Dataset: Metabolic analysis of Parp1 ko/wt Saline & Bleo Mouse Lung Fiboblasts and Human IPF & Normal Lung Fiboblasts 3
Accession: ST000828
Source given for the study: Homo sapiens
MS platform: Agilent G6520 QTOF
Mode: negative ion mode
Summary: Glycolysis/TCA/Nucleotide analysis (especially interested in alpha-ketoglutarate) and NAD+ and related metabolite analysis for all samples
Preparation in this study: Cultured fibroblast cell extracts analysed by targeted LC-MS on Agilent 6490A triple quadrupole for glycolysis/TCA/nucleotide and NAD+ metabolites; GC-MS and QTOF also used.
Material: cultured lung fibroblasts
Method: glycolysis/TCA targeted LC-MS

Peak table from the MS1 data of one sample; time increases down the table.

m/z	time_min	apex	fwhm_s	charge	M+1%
172.069	17.28	7.5e2	13	-	-
785.144	17.28	6.0e2	5	-	-
118.941	17.30	9.6e2	10	-	-
394.945	17.30	8.7e2	13	-	-
266.957	17.30	7.3e2	8	-	-
254.912	17.30	5.8e2	10	-	-
216.908	17.31	1.5e3	11	-	-
726.023	17.31	9.3e2	10	-	-
581.954	17.31	8.3e2	21	-	-
316.975	17.31	7.6e2	8	-	-
223.018	17.31	6.9e2	7	-	-
563.065	17.33	1.5e3	15	1	24
494.046	17.33	7.3e2	14	-	-
741.995	17.33	7.2e2	8	-	-
300.039	17.35	1.5e3	6	-	-
270.947	17.35	1.0e3	10	-	-
780.020	17.36	1.3e3	13	-	-
420.009	17.36	1.0e3	9	-	-
291.022	17.36	1.0e3	12	-	-
187.059	17.36	8.1e2	9	-	-
287.955	17.36	7.9e2	5	-	-
170.939	17.36	6.6e2	7	-	-
1007.992	17.36	6.3e2	33	-	-
431.056	17.38	1.5e3	3	-	-
270.940	17.38	1.1e3	7	-	-
455.097	17.38	8.4e2	13	-	-
198.953	17.38	7.6e2	16	-	-
236.985	17.38	7.1e2	13	-	-
523.042	17.38	6.9e2	11	-	-
785.156	17.38	6.8e2	5	-	-
709.940	17.38	5.7e2	67	-	-
193.053	17.40	9.2e2	14	-	-
535.036	17.40	8.3e2	12	-	-
702.065	17.40	6.5e2	9	-	-
168.989	17.41	1.4e3	19	-	-
282.021	17.41	7.7e2	9	-	-
686.096	17.41	7.5e2	9	-	-
433.287	17.41	5.6e2	21	-	-
194.905	17.43	1.4e3	6	-	-
487.289	17.43	7.2e2	22	-	-
423.028	17.43	5.6e2	6	-	-
211.123	17.45	8.6e2	5	-	-
261.055	17.46	1.3e3	13	-	-
227.125	17.46	9.4e2	17	-	-
146.043	17.46	7.2e2	46	-	-
197.154	17.46	6.8e2	15	-	-
444.021	17.48	1.4e3	8	-	-
183.999	17.50	1.1e3	15	-	-
427.073	17.50	6.1e2	16	-	-
424.030	17.51	1.4e3	13	-	-
384.008	17.53	8.2e2	14	-	-
368.034	17.55	8.7e2	9	-	-
305.037	17.55	8.6e2	9	-	-
670.087	17.56	1.5e3	9	-	-
693.116	17.56	1.5e3	14	1	39
444.026	17.56	1.2e3	13	-	-
171.101	17.56	8.5e2	7	-	-
241.218	17.56	7.9e2	6	-	-
670.092	17.58	1.5e3	11	-	-
421.985	17.58	1.1e3	15	-	-
396.960	17.58	1.1e3	12	-	-
285.098	17.58	9.9e2	11	-	-
211.000	17.58	8.9e2	7	-	-
156.993	17.58	8.5e2	7	-	-
275.089	17.58	7.5e2	11	-	-
192.958	17.58	7.2e2	26	-	-
193.052	17.60	9.0e2	21	-	-
130.085	17.60	5.7e2	17	-	-
200.987	17.61	1.4e3	9	-	-
401.002	17.61	1.2e3	12	-	-
360.983	17.61	6.6e2	6	-	-
155.945	17.61	6.6e2	18	-	-
398.952	17.63	8.1e2	12	-	-
382.983	17.63	7.7e2	11	-	-
135.044	17.63	6.5e2	6	-	-
171.098	17.65	9.3e2	15	-	-
274.051	17.65	5.7e2	17	-	-
258.919	17.66	9.7e2	36	-	-
382.988	17.66	7.8e2	6	-	-
179.030	17.66	6.7e2	7	-	-
288.909	17.68	9.6e2	6	-	-
984.007	17.70	1.3e3	51	-	-
978.979	17.70	8.9e2	26	-	-
345.011	17.70	8.7e2	13	-	-
1007.997	17.70	7.9e2	23	-	-
693.972	17.70	6.4e2	31	-	-
253.216	17.70	5.9e2	35	-	-
421.001	17.71	9.4e2	13	-	-
143.105	17.73	1.1e3	39	-	-
112.936	17.73	1.1e3	10	-	-
882.021	17.73	5.8e2	47	-	-
261.060	17.75	1.3e3	31	-	-
227.200	17.76	8.8e2	34	-	-
209.932	17.76	7.5e2	20	-	-
328.110	17.76	6.4e2	12	-	-
168.987	17.78	1.1e3	6	-	-
176.981	17.80	1.0e3	28	-	-
940.006	17.80	6.7e2	38	-	-
324.944	17.81	1.1e3	9	-	-
272.876	17.81	9.7e2	20	-	-
175.946	17.81	8.7e2	11	-	-
136.929	17.81	7.7e2	7	-	-
246.968	17.81	5.9e2	14	-	-
118.968	17.81	5.6e2	14	-	-
216.927	17.83	1.5e3	17	-	-
311.167	17.83	6.7e2	12	-	-
176.936	17.85	1.6e3	12	-	-
312.892	17.85	1.3e3	10	-	-
170.900	17.85	9.1e2	6	-	-
581.957	17.85	7.8e2	15	-	-
252.924	17.86	1.4e3	12	-	-
285.098	17.86	1.1e3	19	-	-
330.899	17.86	8.8e2	7	-	-
192.956	17.86	7.7e2	9	-	-
168.990	17.88	1.1e3	9	-	-
291.028	17.88	8.6e2	16	-	-
354.046	17.88	6.6e2	8	-	-
194.943	17.89	1.6e3	21	-	-
236.023	17.89	1.5e3	10	-	-
78.957	17.89	9.7e2	22	-	-
156.934	17.89	9.2e2	13	-	-
307.083	17.89	8.5e2	16	-	-
198.917	17.89	6.7e2	11	-	-
78.959	17.91	1.0e3	16	-	-
171.102	17.91	7.5e2	7	-	-
152.937	17.91	6.6e2	15	-	-
170.904	17.94	1.0e3	10	-	-
1008.004	17.96	6.8e2	18	-	-
193.052	17.98	8.2e2	18	-	-
208.072	17.98	8.0e2	18	-	-
178.841	18.01	6.2e2	25	-	-
233.924	18.03	8.9e2	21	-	-
152.939	18.03	6.4e2	11	-	-
588.073	18.04	1.5e3	12	1	24
288.909	18.04	1.5e3	31	-	-
604.068	18.04	9.8e2	11	-	-
263.051	18.04	5.9e2	13	-	-
1005.970	18.06	9.1e2	72	-	-
882.017	18.06	6.1e2	39	-	-
487.280	18.08	8.1e2	9	-	-
978.984	18.08	6.0e2	19	-	-
635.352	18.08	5.5e2	31	-	-
325.018	18.09	1.1e3	46	-	-
323.024	18.09	6.8e2	10	-	-
1007.991	18.09	6.1e2	8	-	-
136.862	18.11	1.1e3	38	-	-
152.936	18.11	7.2e2	10	-	-
1010.022	18.11	6.6e2	67	-	-
1177.231	18.11	5.8e2	23	-	-
274.049	18.13	8.6e2	4	-	-
281.247	18.14	6.9e2	23	-	-
984.008	18.16	1.1e3	17	-	-
171.102	18.16	8.9e2	33	-	-
172.829	18.16	8.8e2	64	-	-
939.997	18.16	8.5e2	13	-	-
856.976	18.16	7.6e2	19	-	-
223.021	18.16	7.5e2	17	-	-
257.818	18.16	7.1e2	14	-	-
250.981	18.16	7.0e2	13	-	-
235.178	18.16	6.8e2	41	-	-
728.993	18.16	6.2e2	41	-	-
470.254	18.18	7.8e2	21	-	-
909.056	18.19	6.0e2	33	-	-
487.285	18.21	1.2e3	42	-	-
208.067	18.23	7.5e2	10	-	-
272.882	18.24	1.1e3	11	-	-
197.807	18.24	5.9e2	79	-	-
192.904	18.24	5.8e2	22	-	-
116.928	18.26	1.3e3	12	-	-
195.905	18.26	1.2e3	12	-	-
968.006	18.26	1.0e3	19	-	-
176.893	18.26	7.8e2	13	-	-
176.984	18.26	7.7e2	11	-	-
156.944	18.26	6.3e2	9	-	-
196.904	18.28	6.9e2	16	-	-
305.571	18.29	6.4e2	8	-	-
115.075	18.33	9.2e2	74	-	-
170.832	18.33	8.7e2	76	-	-
192.908	18.34	5.6e2	12	-	-
229.009	18.36	1.2e3	7	-	-
633.123	18.36	1.1e3	11	-	-
192.956	18.38	1.2e3	23	-	-
601.323	18.38	1.0e3	15	-	-
650.105	18.38	7.8e2	10	-	-
489.271	18.38	7.3e2	6	-	-
470.259	18.38	6.9e2	12	-	-
256.235	18.39	1.5e3	142	-	-
959.979	18.39	1.4e3	27	-	-
176.982	18.39	9.4e2	16	-	-
130.088	18.39	6.6e2	52	-	-
233.927	18.39	6.4e2	10	-	-
257.815	18.39	6.0e2	11	-	-
1042.034	18.41	9.7e2	10	-	-
209.934	18.41	7.3e2	42	-	-
691.969	18.43	1.1e3	10	-	-
178.841	18.43	7.2e2	22	-	-
330.915	18.43	6.3e2	44	-	-
174.830	18.43	5.5e2	25	-	-
400.003	18.44	8.1e2	8	-	-
346.058	18.44	6.5e2	19	-	-
